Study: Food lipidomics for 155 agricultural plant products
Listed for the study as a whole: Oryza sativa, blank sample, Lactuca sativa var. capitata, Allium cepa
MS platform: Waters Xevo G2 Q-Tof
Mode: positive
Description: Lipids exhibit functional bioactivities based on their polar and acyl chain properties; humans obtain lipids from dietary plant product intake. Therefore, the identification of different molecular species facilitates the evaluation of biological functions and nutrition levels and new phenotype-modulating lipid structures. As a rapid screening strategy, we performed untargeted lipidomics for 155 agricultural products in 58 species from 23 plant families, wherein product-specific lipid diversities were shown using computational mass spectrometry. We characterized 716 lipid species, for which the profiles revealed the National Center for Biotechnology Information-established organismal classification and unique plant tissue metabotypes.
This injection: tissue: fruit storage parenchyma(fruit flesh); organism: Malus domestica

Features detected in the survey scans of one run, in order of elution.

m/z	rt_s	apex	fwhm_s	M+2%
199.173	57	3.0e2	2	-
190.968	58	2.1e2	2	-
139.049	58	2.0e2	2	-
149.026	58	2.0e2	3	-
169.126	58	2.7e2	1	-
113.070	58	2.3e2	3	-
146.982	58	2.3e2	2	-
199.166	59	3.2e2	3	-
149.022	59	2.0e2	4	-
244.264	60	2.9e2	1	-
277.180	60	5.2e2	1	-
182.985	60	3.0e2	5	-
304.285	60	2.3e2	3	-
128.106	60	3.2e2	2	-
111.093	60	2.4e2	3	-
155.978	61	2.0e2	2	-
144.987	61	2.6e2	2	-
129.096	62	7.3e2	2	-
294.208	62	5.9e2	2	-
190.963	62	4.7e2	4	-
149.028	62	4.5e2	2	-
157.012	62	2.2e2	4	-
170.132	62	5.4e2	3	-
182.988	62	3.3e2	3	-
199.176	62	2.2e2	2	-
221.118	63	7.4e2	5	-
391.298	63	3.4e2	3	-
197.039	63	2.4e2	2	-
207.157	63	3.2e2	2	-
118.086	63	2.0e2	2	-
149.023	64	3.6e2	3	-
229.977	64	2.0e2	2	-
478.350	64	3.4e2	1	-
294.203	64	4.6e2	3	-
227.201	64	3.2e2	2	-
147.931	65	6.8e2	5	-
295.208	65	5.4e2	2	-
199.167	65	2.9e2	4	-
170.128	66	4.0e2	2	-
144.981	66	3.3e2	2	-
